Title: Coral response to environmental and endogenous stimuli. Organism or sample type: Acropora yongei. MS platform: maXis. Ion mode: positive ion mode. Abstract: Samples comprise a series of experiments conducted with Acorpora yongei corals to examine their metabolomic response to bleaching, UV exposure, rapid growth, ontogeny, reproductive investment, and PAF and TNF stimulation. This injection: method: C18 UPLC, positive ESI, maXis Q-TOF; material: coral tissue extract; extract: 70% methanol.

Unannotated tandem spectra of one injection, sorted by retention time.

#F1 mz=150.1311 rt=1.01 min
136.164[7]  136.106[22]  135.890[3]  135.105[100]  134.096[70]  123.005[6]  121.083[12]  120.111[3]  120.080[30]  105.059[12]  97.932[12]  91.055[8]  88.005[11]

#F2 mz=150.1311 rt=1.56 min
150.127[15]  146.971[6]  136.109[20]  135.104[100]  134.097[40]  132.084[7]  122.095[7]  121.083[4]  120.081[13]  119.068[6]  118.076[6]  117.070[7]  108.079[7]  107.069[6]  93.068[8]  91.051[5]

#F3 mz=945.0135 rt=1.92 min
787.698[68]  775.004[56]  755.083[49]  744.804[55]  706.683[100]  622.849[47]  530.055[49]  402.005[47]

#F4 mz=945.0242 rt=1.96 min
817.697[66]  805.174[33]  774.913[43]  764.852[79]  752.829[43]  734.750[69]  708.719[52]  664.836[100]  662.206[92]  596.495[46]  563.835[82]  396.841[80]

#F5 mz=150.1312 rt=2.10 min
150.128[16]  148.112[8]  137.927[3]  137.148[5]  136.107[24]  135.906[5]  135.104[100]  134.940[8]  134.097[63]  133.088[6]  124.020[7]  122.095[7]  120.083[16]  118.063[15]  116.927[5]  113.962[4]  108.083[5]  106.063[8]  94.065[7]

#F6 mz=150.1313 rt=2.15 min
138.946[7]  136.107[33]  135.103[100]  134.096[67]  128.908[8]  122.016[8]  121.057[10]  120.080[25]  119.939[6]  116.926[10]  115.051[10]  108.080[10]  105.061[11]  103.053[10]

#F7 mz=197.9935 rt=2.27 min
194.985[14]  176.978[9]  175.967[14]  175.031[14]  174.973[100]  168.963[13]  162.913[15]  160.975[16]  160.904[11]  158.965[49]  157.959[17]  156.961[58]  156.831[13]  150.914[15]  140.957[21]  139.951[14]  138.954[81]  134.945[31]  134.910[15]  130.966[11]  128.951[14]  122.944[20]  120.944[11]  118.945[16]  118.910[14]  116.932[17]  112.957[14]  97.956[17]

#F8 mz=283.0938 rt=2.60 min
263.913[9]  262.927[14]  257.898[12]  257.097[12]  243.055[9]  229.879[11]  226.904[12]  225.898[9]  224.894[14]  220.898[13]  217.034[19]  214.934[12]  203.013[11]  197.052[12]  191.934[14]  188.938[10]  183.062[14]  152.940[13]  145.081[13]  137.059[12]  136.061[100]  130.086[13]  129.100[12]  125.990[11]  121.042[14]  119.039[27]  109.064[15]  103.077[13]

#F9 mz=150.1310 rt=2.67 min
148.109[13]  137.164[7]  136.105[20]  135.103[100]  134.947[8]  134.130[3]  134.095[95]  133.083[8]  126.968[7]  122.100[8]  120.928[10]  120.079[30]  119.075[10]  117.060[10]  109.081[9]  106.067[9]  104.009[8]  94.063[7]  47.068[9]

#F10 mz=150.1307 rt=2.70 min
150.127[32]  148.105[6]  136.845[3]  136.109[8]  135.167[3]  135.105[100]  134.096[43]  133.888[4]  121.086[8]  120.081[17]  117.081[10]  117.060[6]  116.924[6]  110.008[9]  108.091[8]  106.067[8]  90.991[8]

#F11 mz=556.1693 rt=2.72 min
534.881[8]  523.778[10]  516.552[8]  494.352[8]  482.953[10]  452.150[10]  437.798[8]  437.748[11]  435.361[10]  425.115[10]  388.940[13]  368.130[7]  366.966[10]  363.058[12]  350.182[8]  340.372[9]  334.868[10]  330.867[8]  324.136[11]  323.112[8]  287.157[11]  279.134[11]  213.109[12]  209.072[8]  207.074[8]  137.057[8]  136.061[100]  127.052[14]

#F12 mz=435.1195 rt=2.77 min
398.738[11]  393.822[11]  381.184[14]  372.891[12]  349.873[10]  349.415[10]  348.713[11]  332.095[10]  331.182[11]  324.964[17]  324.118[15]  321.122[10]  317.892[11]  305.052[17]  292.926[10]  257.198[10]  225.097[10]  217.078[10]  212.133[11]  200.996[10]  199.147[11]  177.140[10]  170.144[10]  161.056[12]  136.062[100]  129.100[22]  120.063[16]  112.049[13]

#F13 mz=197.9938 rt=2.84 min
194.993[12]  192.989[6]  191.017[21]  183.048[11]  176.981[29]  174.975[61]  168.973[14]  167.935[5]  158.969[29]  158.926[19]  157.962[15]  156.962[55]  154.908[6]  152.928[19]  143.106[6]  141.127[15]  140.960[100]  139.952[24]  138.953[23]  134.941[19]  126.952[12]  122.949[28]  106.993[17]  101.949[21]

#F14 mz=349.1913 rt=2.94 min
328.197[70]  290.869[88]  269.918[91]  261.908[84]  261.847[68]  259.899[74]  256.127[77]  253.864[67]  247.087[88]  241.775[100]  212.919[77]  212.107[68]  203.879[72]  202.900[74]  198.090[91]  196.081[72]  181.085[78]  175.112[77]  172.010[88]  171.101[74]  169.084[70]  162.019[68]  129.098[75]  128.040[85]  127.024[68]  111.045[88]  109.095[65]  105.000[77]

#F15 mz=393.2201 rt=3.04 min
383.096[83]  377.162[76]  369.441[73]  366.234[74]  360.253[71]  356.873[70]  341.176[71]  334.886[77]  332.208[70]  321.233[76]  318.798[92]  267.045[83]  264.971[71]  250.927[70]  248.948[100]  243.071[80]  226.113[68]  209.089[83]  193.905[79]  185.160[80]  185.032[68]  183.105[76]  182.991[79]  180.932[89]  174.920[82]  156.113[74]  141.103[88]  102.061[68]

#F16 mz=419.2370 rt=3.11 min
373.180[18]  367.451[27]  340.897[19]  340.820[20]  285.121[20]  274.160[23]  272.159[27]  245.133[28]  245.058[23]  220.085[19]  217.131[32]  198.128[21]  197.129[47]  183.062[17]  175.107[35]  170.138[27]  169.133[100]  164.080[22]  158.107[19]  153.112[23]  143.082[18]  141.056[19]  129.104[21]  127.035[18]  120.079[32]  120.044[19]  101.947[20]  98.058[19]

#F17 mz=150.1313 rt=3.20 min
148.110[5]  144.980[5]  144.810[4]  137.106[6]  136.924[4]  136.145[5]  136.107[25]  135.103[100]  134.938[5]  134.096[54]  128.924[5]  125.018[5]  122.094[7]  120.081[22]  119.073[6]  118.062[10]  115.053[7]  107.084[4]  107.067[5]  96.080[4]  93.074[5]  91.055[6]  90.978[6]

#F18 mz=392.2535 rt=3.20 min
362.728[75]  360.672[65]  344.212[55]  343.722[83]  335.973[61]  335.728[56]  335.203[71]  326.694[100]  326.203[59]  323.180[65]  322.701[78]  321.358[64]  318.869[58]  307.214[65]  306.702[85]  303.018[55]  298.188[72]  290.706[52]  285.692[77]  284.036[60]  251.167[55]  220.097[58]  175.125[60]  158.134[52]  157.128[65]  116.069[52]  115.085[51]  97.103[69]

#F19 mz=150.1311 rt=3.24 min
148.110[5]  138.093[4]  136.107[10]  135.104[100]  134.949[4]  134.095[40]  129.010[3]  121.083[7]  120.080[25]  109.014[4]  106.064[5]  91.055[5]  90.087[3]

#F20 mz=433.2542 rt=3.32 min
415.174[10]  349.952[12]  334.657[11]  301.054[11]  286.177[17]  277.136[14]  246.125[23]  245.126[16]  235.052[13]  217.135[32]  216.135[11]  198.127[14]  197.129[35]  193.083[14]  190.129[11]  189.127[16]  185.054[13]  169.135[100]  168.076[10]  144.076[12]  135.125[12]  132.080[14]  123.077[12]  120.996[14]  120.080[51]  119.960[14]  116.067[11]  91.054[14]

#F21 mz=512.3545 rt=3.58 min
490.166[9]  473.856[9]  433.934[10]  357.908[9]  356.355[9]  343.913[15]  326.257[12]  318.145[11]  285.200[25]  284.197[45]  277.113[12]  269.137[8]  263.128[10]  240.175[9]  213.161[11]  209.127[9]  199.180[15]  185.130[9]  171.114[100]  171.010[9]  157.135[9]  151.053[12]  144.126[9]  143.156[9]  143.118[37]  129.103[10]  120.080[8]  116.071[14]

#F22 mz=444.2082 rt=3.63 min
375.845[14]  321.108[14]  313.099[14]  309.946[13]  303.743[14]  285.000[18]  272.186[14]  268.931[13]  268.824[14]  260.195[13]  259.190[100]  254.826[18]  216.041[13]  197.130[12]  185.171[15]  182.093[13]  172.920[13]  169.094[14]  167.140[16]  156.950[13]  149.132[39]  147.121[13]  145.069[12]  111.078[15]  106.048[16]  98.985[15]  97.063[27]  95.047[14]

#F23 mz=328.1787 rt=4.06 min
326.198[17]  322.185[31]  285.020[14]  259.084[24]  258.996[14]  258.013[22]  245.104[17]  235.135[15]  231.941[14]  218.976[15]  214.063[16]  197.041[15]  182.085[15]  175.115[16]  175.090[40]  171.062[16]  162.126[14]  159.093[31]  145.084[17]  140.096[22]  132.080[27]  131.125[18]  130.063[15]  125.093[14]  123.036[18]  120.080[100]  119.079[15]  111.075[14]

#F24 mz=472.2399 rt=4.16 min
409.803[18]  338.012[24]  312.913[16]  300.920[17]  293.107[17]  289.225[15]  288.224[23]  287.220[100]  281.116[18]  264.087[16]  262.986[20]  246.899[15]  239.122[22]  233.061[16]  227.072[18]  219.139[19]  209.075[17]  201.126[16]  195.179[17]  181.093[18]  177.164[28]  167.151[18]  164.920[17]  144.074[18]  137.132[19]  115.074[16]  107.965[16]  107.084[18]

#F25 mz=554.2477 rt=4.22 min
487.179[8]  391.933[8]  381.849[10]  370.226[12]  369.869[8]  368.214[10]  358.107[8]  354.246[8]  352.220[12]  351.215[34]  308.227[9]  295.210[9]  281.146[8]  281.072[8]  278.182[16]  277.180[100]  249.184[16]  241.157[8]  232.182[9]  171.036[8]  168.097[8]  151.075[8]  138.065[8]  137.058[34]  135.116[8]  123.114[8]  121.036[11]  111.043[9]

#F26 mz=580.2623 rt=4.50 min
521.108[14]  499.863[17]  486.797[14]  474.138[20]  396.854[17]  392.197[15]  377.237[45]  352.922[16]  351.193[18]  338.176[16]  326.117[20]  321.215[19]  309.084[16]  304.203[30]  303.196[100]  285.185[37]  275.125[16]  257.192[16]  239.183[15]  223.098[15]  209.078[15]  187.118[16]  184.119[16]  183.056[19]  137.063[14]  135.086[22]  123.079[16]  107.088[15]

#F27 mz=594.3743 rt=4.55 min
594.365[30]  576.351[100]  558.338[61]  519.311[20]  508.847[19]  506.717[16]  479.213[17]  437.220[18]  436.716[20]  435.212[20]  422.118[15]  406.290[18]  380.036[22]  368.180[16]  351.133[19]  337.178[17]  335.146[16]  314.192[16]  307.152[18]  211.071[17]  205.012[15]  199.058[17]  169.082[16]  165.084[19]  163.073[26]  132.101[46]  104.105[34]  97.064[17]

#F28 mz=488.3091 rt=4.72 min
471.296[43]  470.285[100]  456.247[22]  430.296[18]  415.263[18]  413.272[27]  412.275[18]  374.395[24]  319.231[17]  318.215[21]  309.878[18]  301.150[19]  291.153[17]  290.149[18]  285.117[24]  279.050[22]  266.895[18]  259.867[20]  258.912[18]  213.134[18]  202.078[22]  165.058[23]  162.118[20]  161.136[17]  143.079[20]  142.064[20]  111.049[27]  109.097[22]

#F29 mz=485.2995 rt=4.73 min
483.248[63]  474.247[61]  466.318[59]  449.787[62]  448.308[73]  440.244[63]  432.292[57]  430.284[76]  427.082[56]  424.220[53]  415.210[57]  412.281[89]  389.085[53]  359.125[68]  337.250[100]  310.228[53]  292.163[58]  283.154[55]  258.022[60]  248.132[63]  241.163[71]  234.155[53]  194.085[70]  191.105[67]  185.005[54]  166.075[66]  158.079[53]  129.050[59]

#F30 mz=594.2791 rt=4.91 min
474.162[14]  470.244[12]  446.177[9]  443.021[10]  379.352[10]  378.231[26]  377.231[63]  323.158[9]  305.204[9]  304.197[35]  303.195[100]  303.028[10]  290.152[9]  285.178[10]  277.138[11]  267.171[22]  257.192[13]  206.130[12]  201.129[10]  197.076[13]  196.030[10]  185.081[9]  163.075[11]  161.127[9]  157.104[12]  135.086[10]  123.077[10]  119.085[10]

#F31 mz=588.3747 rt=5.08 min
480.006[9]  405.300[10]  394.846[13]  385.897[11]  365.147[11]  330.242[9]  321.166[11]  316.843[10]  315.166[9]  309.161[12]  304.042[10]  298.890[9]  293.165[9]  280.912[9]  267.159[10]  253.139[10]  240.101[9]  220.153[9]  211.986[10]  188.156[11]  185.077[10]  184.073[100]  178.997[11]  169.001[12]  129.067[10]  113.059[9]  104.110[11]  98.981[9]

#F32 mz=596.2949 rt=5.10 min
594.374[39]  477.089[15]  446.502[15]  423.165[16]  411.270[37]  380.245[40]  379.246[100]  351.185[24]  307.354[18]  307.117[16]  306.220[23]  305.211[89]  277.218[36]  260.208[22]  259.210[15]  241.213[22]  227.153[16]  223.171[16]  222.148[15]  207.143[16]  195.137[17]  177.162[15]  138.065[18]  137.059[23]  132.101[19]  123.083[19]  111.081[15]  104.105[26]

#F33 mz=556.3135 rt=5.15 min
553.357[10]  498.497[13]  467.357[9]  425.246[11]  411.213[9]  388.885[10]  355.276[9]  348.118[11]  325.179[10]  320.933[10]  302.198[8]  297.133[9]  293.215[9]  285.171[9]  271.168[9]  265.145[9]  258.090[10]  195.102[9]  187.019[12]  185.070[11]  184.074[100]  157.015[9]  137.058[11]  129.100[10]  124.997[9]  123.082[9]  108.089[10]  104.106[16]

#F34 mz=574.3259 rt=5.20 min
560.421[8]  526.999[9]  516.268[9]  440.893[10]  435.075[9]  422.469[9]  417.469[10]  404.430[9]  400.816[8]  392.872[9]  372.016[13]  361.244[12]  359.012[8]  355.202[10]  337.917[9]  311.148[9]  293.976[13]  263.108[8]  251.161[9]  235.123[8]  211.138[10]  186.079[10]  185.076[9]  184.074[100]  181.120[10]  155.069[9]  107.967[11]  101.061[10]

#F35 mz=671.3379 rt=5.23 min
669.317[64]  565.861[76]  525.268[65]  519.079[66]  507.819[72]  453.875[62]  447.226[76]  433.925[72]  433.221[91]  411.178[66]  386.182[82]  375.830[100]  367.256[92]  345.151[80]  327.171[59]  308.126[58]  297.110[65]  293.168[68]  225.112[61]  223.089[64]  217.134[72]  195.104[68]  181.040[66]  171.106[61]  168.094[80]  159.119[66]  147.109[61]  137.062[73]

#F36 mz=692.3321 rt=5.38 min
672.397[45]  649.081[60]  627.257[43]  612.772[50]  608.322[49]  602.832[47]  597.289[47]  580.531[41]  559.139[65]  546.250[52]  508.267[43]  504.309[48]  443.123[50]  421.226[42]  375.290[44]  364.230[81]  349.232[50]  339.169[48]  288.173[100]  276.192[44]  257.205[61]  229.194[50]  216.182[43]  215.176[42]  213.164[73]  200.058[76]  192.942[52]  123.124[65]

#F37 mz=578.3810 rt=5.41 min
575.269[15]  562.382[17]  561.360[24]  560.360[100]  479.304[16]  450.223[15]  448.211[18]  388.246[18]  359.159[15]  356.152[14]  347.210[17]  341.243[15]  337.218[15]  307.156[15]  306.141[19]  285.185[16]  277.106[19]  257.103[17]  248.936[18]  227.210[16]  226.174[14]  223.104[16]  184.073[58]  153.090[17]  133.106[17]  132.100[30]  111.081[17]  104.107[27]

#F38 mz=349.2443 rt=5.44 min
297.175[20]  241.194[26]  229.221[21]  221.164[20]  215.178[52]  205.106[19]  203.039[21]  187.042[26]  185.132[25]  184.116[20]  173.133[100]  173.103[20]  171.116[44]  161.136[19]  161.096[21]  160.044[23]  159.116[29]  149.135[27]  147.117[68]  146.102[35]  145.102[45]  133.102[21]  131.085[70]  121.100[43]  119.085[25]  105.070[52]  95.081[38]  91.056[19]

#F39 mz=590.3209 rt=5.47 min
588.340[4]  503.277[6]  468.259[14]  418.295[11]  407.303[5]  406.306[39]  406.213[4]  405.357[6]  405.300[100]  387.289[10]  369.282[6]  365.162[4]  361.284[6]  350.275[5]  349.271[8]  332.270[5]  331.263[26]  289.216[11]  223.150[4]  184.073[10]  179.143[6]  175.150[9]  173.021[4]  147.116[5]  144.076[4]  132.101[5]  123.084[5]  119.086[8]

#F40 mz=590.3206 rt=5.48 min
503.271[7]  468.256[15]  423.311[7]  419.305[4]  418.301[4]  408.311[5]  407.308[11]  406.302[36]  405.300[100]  388.297[7]  387.286[17]  386.217[6]  361.271[5]  349.275[10]  332.262[10]  331.261[22]  329.298[4]  293.210[7]  289.217[11]  281.213[4]  260.048[8]  194.121[5]  184.073[21]  179.142[9]  175.146[14]  173.020[11]  167.142[6]  88.040[5]

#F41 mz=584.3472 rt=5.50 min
581.374[14]  562.878[11]  409.163[13]  394.807[17]  383.820[13]  383.313[20]  376.892[13]  363.942[12]  327.074[14]  325.201[13]  319.086[10]  306.915[15]  305.219[12]  263.195[10]  263.166[13]  258.106[15]  257.145[12]  248.170[11]  246.037[11]  231.139[11]  217.166[13]  216.144[12]  213.123[12]  211.091[14]  184.073[100]  164.011[23]  137.101[16]  104.109[26]

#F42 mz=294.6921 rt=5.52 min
291.191[15]  257.962[17]  253.906[16]  249.215[16]  238.919[18]  233.055[16]  229.996[16]  205.157[17]  192.047[17]  191.105[19]  185.060[16]  184.073[100]  181.037[19]  180.143[26]  179.144[49]  171.111[17]  170.929[16]  160.092[19]  152.957[17]  149.025[19]  143.086[17]  136.080[18]  125.001[17]  123.080[17]  123.041[20]  117.998[16]  113.965[21]  113.089[17]

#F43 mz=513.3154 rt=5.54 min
434.270[16]  408.969[11]  402.863[12]  397.457[13]  390.091[12]  372.266[12]  368.891[12]  367.848[13]  337.160[11]  328.064[14]  271.087[11]  263.202[11]  259.206[25]  241.192[18]  232.181[11]  207.094[12]  189.159[11]  185.141[13]  185.071[13]  184.075[100]  179.072[12]  175.153[19]  171.111[12]  159.114[27]  146.991[15]  133.102[15]  124.998[15]  109.099[12]

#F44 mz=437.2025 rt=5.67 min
435.236[61]  434.221[37]  419.265[43]  400.180[46]  391.347[42]  388.914[47]  378.246[37]  359.850[41]  355.152[54]  303.124[100]  301.176[47]  281.894[42]  275.037[36]  273.063[43]  265.270[80]  256.039[42]  249.178[47]  244.109[40]  231.881[49]  225.053[40]  195.007[39]  194.052[48]  175.008[46]  137.092[49]  137.055[43]  135.001[41]  134.941[37]  109.066[44]

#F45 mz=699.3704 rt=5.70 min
692.974[55]  635.334[70]  634.196[57]  555.279[52]  552.212[76]  550.291[85]  541.267[56]  533.275[100]  532.285[51]  530.730[76]  522.486[62]  491.022[64]  439.203[55]  411.231[62]  409.216[65]  406.298[67]  388.223[63]  378.025[61]  358.658[70]  357.148[51]  346.188[80]  291.165[56]  283.156[99]  281.133[51]  276.130[77]  275.128[70]  236.933[55]  107.086[62]

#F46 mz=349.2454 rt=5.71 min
269.151[25]  257.195[24]  239.185[36]  230.202[26]  215.179[90]  201.121[42]  199.049[23]  173.135[53]  169.097[28]  161.133[31]  160.121[28]  159.115[100]  155.088[38]  147.120[36]  147.083[27]  145.103[90]  141.071[46]  135.122[26]  133.100[35]  133.063[23]  131.086[87]  129.070[39]  121.101[38]  117.073[30]  107.083[47]  105.070[58]  93.071[40]  91.056[29]

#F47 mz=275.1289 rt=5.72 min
233.030[20]  217.038[21]  203.026[24]  199.020[15]  198.014[17]  193.943[16]  191.022[23]  182.997[19]  180.943[17]  177.008[17]  161.131[15]  159.144[16]  158.994[25]  158.961[22]  156.034[100]  149.011[77]  147.035[30]  145.099[27]  137.031[16]  134.942[15]  131.001[62]  127.042[17]  122.978[16]  118.029[19]  117.077[19]  112.991[36]  110.012[16]  92.055[18]

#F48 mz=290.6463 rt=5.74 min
261.080[14]  258.039[11]  252.097[8]  247.108[9]  241.100[8]  240.099[60]  235.099[14]  231.090[9]  210.969[13]  205.051[9]  192.955[15]  184.073[100]  181.026[26]  180.957[23]  169.019[10]  167.050[15]  166.063[8]  162.946[27]  149.037[14]  140.923[10]  136.931[28]  129.994[13]  127.008[8]  125.000[46]  119.084[13]  113.008[9]  112.989[33]  104.105[32]

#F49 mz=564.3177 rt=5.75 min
525.268[4]  507.236[4]  506.230[18]  505.231[64]  383.252[4]  382.242[10]  381.240[29]  360.260[13]  359.259[37]  357.015[4]  251.097[4]  240.101[8]  201.162[8]  184.072[7]  183.115[4]  176.995[5]  173.135[4]  164.994[4]  162.943[4]  157.097[3]  147.115[6]  146.982[100]  132.088[4]  131.087[5]  119.086[10]  117.072[6]  107.087[4]  104.104[6]

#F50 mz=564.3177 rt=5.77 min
507.235[8]  506.237[14]  506.094[6]  505.231[73]  481.227[6]  382.244[9]  381.241[31]  360.262[9]  359.301[6]  359.261[34]  341.181[11]  339.147[7]  337.225[7]  264.867[7]  247.134[7]  246.052[7]  240.178[7]  204.041[13]  202.033[7]  184.076[9]  164.993[10]  148.989[9]  146.982[100]  145.098[6]  143.086[8]  134.105[7]  121.102[7]  95.087[8]

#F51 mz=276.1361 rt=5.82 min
227.027[15]  217.037[14]  203.019[17]  191.022[25]  179.037[10]  171.007[11]  159.115[12]  158.998[23]  156.035[100]  149.013[49]  147.030[29]  143.007[16]  131.001[92]  124.027[10]  120.026[11]  119.020[33]  118.030[24]  112.989[11]  112.027[10]  110.976[10]  110.012[11]  107.049[10]  106.079[11]  105.068[15]  105.020[10]  99.985[12]  98.980[16]  95.085[10]
